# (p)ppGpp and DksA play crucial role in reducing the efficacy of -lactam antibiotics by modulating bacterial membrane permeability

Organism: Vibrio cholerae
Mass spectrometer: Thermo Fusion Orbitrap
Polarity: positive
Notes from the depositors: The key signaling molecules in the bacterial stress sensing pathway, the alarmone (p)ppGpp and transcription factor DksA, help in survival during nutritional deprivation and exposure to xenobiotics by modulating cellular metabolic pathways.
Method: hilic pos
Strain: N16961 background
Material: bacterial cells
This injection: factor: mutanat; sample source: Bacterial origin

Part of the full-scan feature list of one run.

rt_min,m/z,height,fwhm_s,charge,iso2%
4.91,274.2741,2.0e4,20,-,-
4.91,397.9849,1.7e4,14,-,-
4.91,764.5439,1.3e4,25,1,-
4.91,619.7828,1.2e4,16,-,-
4.91,398.1689,1.0e4,9,-,-
4.91,736.5122,1.0e4,14,-,-
4.91,203.0811,9.4e3,170,-,-
4.91,605.1467,9.4e3,12,-,-
4.91,460.9623,8.5e3,16,-,-
4.91,717.5258,8.0e3,30,-,-
4.91,753.6708,6.4e3,12,-,-
4.91,423.0065,6.0e3,14,-,-
4.91,297.1811,5.7e3,11,-,-
4.91,617.7854,5.5e3,12,-,-
4.94,360.0108,3.6e4,14,-,-
4.94,545.8500,1.8e4,16,-,-
4.94,529.8760,1.5e4,18,-,-
4.94,435.9409,1.4e4,18,-,-
4.94,297.2174,1.4e4,76,-,-
4.94,344.0369,1.3e4,16,-,-
4.94,244.1115,1.1e4,14,-,-
4.94,382.0109,9.8e3,11,-,-
4.94,323.0521,9.6e3,16,-,-
4.94,547.8474,9.5e3,16,-,-
4.94,605.8060,9.4e3,14,-,-
4.94,320.0393,8.7e3,5,-,-
4.94,252.9043,7.9e3,11,-,-
4.94,553.3691,6.4e3,62,-,-
4.94,587.8344,5.7e3,9,-,-
4.94,315.1915,5.2e3,14,-,-
4.94,182.1176,5.0e3,23,-,-
4.94,388.3423,4.6e3,51,-,-
4.94,286.2378,4.2e3,14,-,-
4.97,194.9457,2.0e4,12,-,-
4.97,232.9016,1.7e4,11,-,-
4.97,290.8602,1.7e4,11,-,-
4.97,543.8527,1.5e4,16,-,-
4.97,306.8341,1.5e4,11,-,-
4.97,342.1521,1.4e4,14,-,-
4.97,364.7928,1.0e4,11,-,-
4.97,531.8734,8.0e3,14,-,-
4.97,308.8317,6.9e3,7,-,-
4.97,382.7642,6.5e3,7,-,-
4.97,440.7226,6.4e3,11,-,-
4.97,601.8113,6.4e3,12,-,-
4.97,292.8577,6.4e3,7,-,-
4.97,471.9175,6.3e3,12,-,-
4.97,270.8758,4.6e3,7,-,-
5.00,198.0873,2.7e4,9,-,-
5.00,340.2596,8.4e3,25,-,-
5.00,689.4947,8.1e3,35,-,-
5.00,453.9462,7.7e3,12,-,-
5.00,435.3162,7.3e3,73,-,-
5.00,332.3313,7.2e3,48,-,-
5.00,226.1802,6.1e3,44,-,-
5.00,258.1701,5.2e3,16,-,-
5.00,228.8130,4.8e3,20,-,-
5.00,151.0966,4.7e3,14,-,-
5.00,299.0542,4.2e3,14,-,-
5.03,517.1433,4.0e4,9,-,-
5.03,555.0992,1.0e4,7,-,-
5.03,202.1438,8.9e3,14,-,-
5.03,146.1176,7.8e3,12,-,-
5.03,497.5983,6.8e3,9,-,-
5.03,901.4313,5.2e3,12,-,-
5.03,827.6245,4.7e3,27,-,-
5.03,846.5567,4.7e3,12,-,-
5.06,243.1829,3.3e4,7,-,-
5.06,324.7114,8.8e3,130,-,-
5.06,606.4651,6.0e3,43,-,-
5.06,586.4967,5.6e3,53,-,-
5.06,131.0816,5.1e3,115,-,-
5.09,396.6466,2.8e4,117,-,-
5.09,322.7140,2.6e4,117,-,-
5.09,414.6181,1.3e4,52,-,-
5.09,678.4004,6.8e3,11,-,-
5.09,564.4805,6.1e3,11,-,-
5.09,911.3420,5.9e3,9,-,-
5.09,99.1170,5.8e3,18,-,-
5.09,696.3713,5.8e3,46,-,-
5.09,394.3468,5.7e3,195,-,-
5.09,532.4394,5.2e3,11,-,-
5.09,513.5724,5.1e3,12,-,-
5.09,890.4129,5.0e3,27,-,-
5.09,976.1278,4.4e3,14,-,-
5.12,394.6493,3.6e4,114,-,-
5.12,246.7840,3.0e4,126,-,-
5.12,468.5819,2.5e4,122,-,-
5.12,544.5119,2.0e4,16,-,-
5.12,472.5765,1.7e4,114,-,-
5.12,542.5144,1.6e4,53,-,-
5.12,452.6077,1.6e4,114,-,-
5.12,378.6753,1.6e4,117,-,-
5.12,546.5090,1.5e4,112,-,-
5.12,169.1336,1.1e4,184,-,-
5.12,172.8514,7.8e3,122,-,-
5.12,580.4797,7.1e3,7,-,-
5.12,416.2148,5.6e3,20,-,-
5.12,929.3133,5.4e3,7,-,-
5.12,512.5641,5.4e3,41,-,-
